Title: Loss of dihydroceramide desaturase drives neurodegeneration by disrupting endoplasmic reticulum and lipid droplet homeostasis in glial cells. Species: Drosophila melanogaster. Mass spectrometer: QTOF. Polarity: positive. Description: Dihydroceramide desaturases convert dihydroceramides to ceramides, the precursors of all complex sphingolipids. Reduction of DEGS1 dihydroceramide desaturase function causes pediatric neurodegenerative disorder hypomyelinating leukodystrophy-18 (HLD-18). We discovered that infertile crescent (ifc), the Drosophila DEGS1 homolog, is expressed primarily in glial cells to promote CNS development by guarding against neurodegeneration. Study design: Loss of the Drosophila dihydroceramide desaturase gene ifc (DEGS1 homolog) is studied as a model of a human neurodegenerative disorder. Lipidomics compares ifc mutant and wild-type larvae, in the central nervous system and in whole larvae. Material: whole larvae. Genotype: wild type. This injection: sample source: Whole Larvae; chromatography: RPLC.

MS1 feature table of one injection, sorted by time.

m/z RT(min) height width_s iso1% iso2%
1110.580 1.09 7.3e3 6 98 -
1117.858 1.09 7.3e3 9 169 -
1107.883 1.09 7.2e3 7 - -
1176.615 1.09 7.0e3 6 134 -
1231.086 1.09 6.0e3 6 - -
1323.689 1.09 5.9e3 6 117 -
1110.481 1.09 5.6e3 6 166 -
1018.510 1.09 5.4e3 10 - -
1324.329 1.09 5.4e3 6 - -
1059.353 1.09 5.3e3 6 - -
1176.505 1.09 4.9e3 6 199 -
1007.163 1.09 4.8e3 7 - -
1007.345 1.09 4.8e3 5 - -
1057.655 1.09 4.7e3 6 - -
1018.325 1.09 4.7e3 10 - -
1165.056 1.09 4.7e3 8 - -
1164.805 1.09 4.6e3 6 84 -
931.963 1.09 4.5e3 12 - -
403.233 1.09 4.4e3 18 - -
1057.757 1.09 4.3e3 7 - -
932.214 1.09 4.2e3 12 - -
923.230 1.09 4.2e3 7 - -
1388.354 1.09 4.0e3 5 - -
1032.945 1.09 4.0e3 11 195 -
1110.381 1.09 3.9e3 3 - -
1241.951 1.09 3.9e3 4 - -
1179.285 1.09 3.9e3 4 - -
1108.177 1.09 3.8e3 5 - -
1010.256 1.09 3.8e3 3 - -
1326.442 1.09 3.7e3 4 - -
1123.691 1.09 3.7e3 4 - -
1549.240 1.09 3.6e3 4 112 -
1236.537 1.09 3.6e3 3 - -
1233.305 1.09 3.6e3 5 136 -
1384.598 1.09 3.4e3 4 - -
1264.892 1.09 3.3e3 5 - -
1384.472 1.09 3.3e3 3 - -
1331.784 1.09 3.2e3 5 - -
1174.729 1.09 3.2e3 3 242 -
1167.683 1.09 3.2e3 4 - -
1397.570 1.09 2.7e3 4 - -
1328.065 1.10 9.5e3 8 - -
1110.779 1.10 9.0e3 7 - -
1107.778 1.10 8.7e3 4 - -
1110.880 1.10 8.6e3 7 - -
1234.309 1.10 8.4e3 6 - -
1230.868 1.10 8.1e3 6 - -
1176.727 1.10 8.1e3 7 - -
1323.938 1.10 7.9e3 7 - -
1161.933 1.10 7.7e3 8 212 -
1230.974 1.10 7.6e3 6 - -
1162.810 1.10 7.4e3 10 - -
1323.813 1.10 7.2e3 6 - -
1158.679 1.10 6.1e3 11 - -
1174.948 1.10 6.0e3 6 - -
1175.294 1.10 5.8e3 9 - -
1331.202 1.10 5.5e3 10 - -
1059.457 1.10 4.9e3 7 - -
1007.256 1.10 4.6e3 5 - -
1007.071 1.10 4.5e3 5 - -
1158.429 1.10 4.5e3 9 114 -
1323.572 1.10 4.3e3 5 182 -
1200.251 1.10 4.3e3 5 - -
1549.408 1.10 4.3e3 6 - -
1111.278 1.10 4.2e3 6 - -
1030.051 1.10 4.1e3 7 - -
1010.162 1.10 4.1e3 7 - -
1321.690 1.10 4.1e3 5 - -
1324.452 1.10 4.1e3 5 - -
1388.097 1.10 3.9e3 5 114 -
1388.715 1.10 3.6e3 10 - -
1331.061 1.10 3.5e3 8 - -
1244.737 1.10 3.3e3 5 - -
1029.939 1.10 3.3e3 7 - -
1236.638 1.10 3.3e3 3 - -
1059.655 1.10 3.2e3 6 - -
1200.125 1.10 3.1e3 3 - -
1326.565 1.10 3.0e3 6 109 -
1321.567 1.10 3.0e3 3 96 -
1159.181 1.10 3.0e3 5 - -
1120.882 1.10 2.9e3 5 - -
1165.433 1.10 2.6e3 3 - -
1122.736 1.10 2.6e3 34 - -
1326.929 1.10 2.4e3 3 - -
1233.977 1.11 8.7e3 6 - -
1530.655 1.11 8.0e3 7 - -
1328.650 1.11 6.8e3 4 - -
1033.498 1.11 6.5e3 8 - -
1107.579 1.11 6.1e3 7 - -
1009.892 1.11 5.7e3 6 - -
1331.506 1.11 5.5e3 9 - -
1264.176 1.11 5.3e3 10 - -
1059.155 1.11 5.2e3 6 - -
1033.608 1.11 5.1e3 9 - -
1177.398 1.11 4.8e3 4 - -
1164.931 1.11 4.6e3 7 - -
1388.491 1.11 4.5e3 7 - -
1120.158 1.11 4.1e3 10 - -
1234.640 1.11 4.0e3 6 - -
1231.199 1.11 4.0e3 6 - -
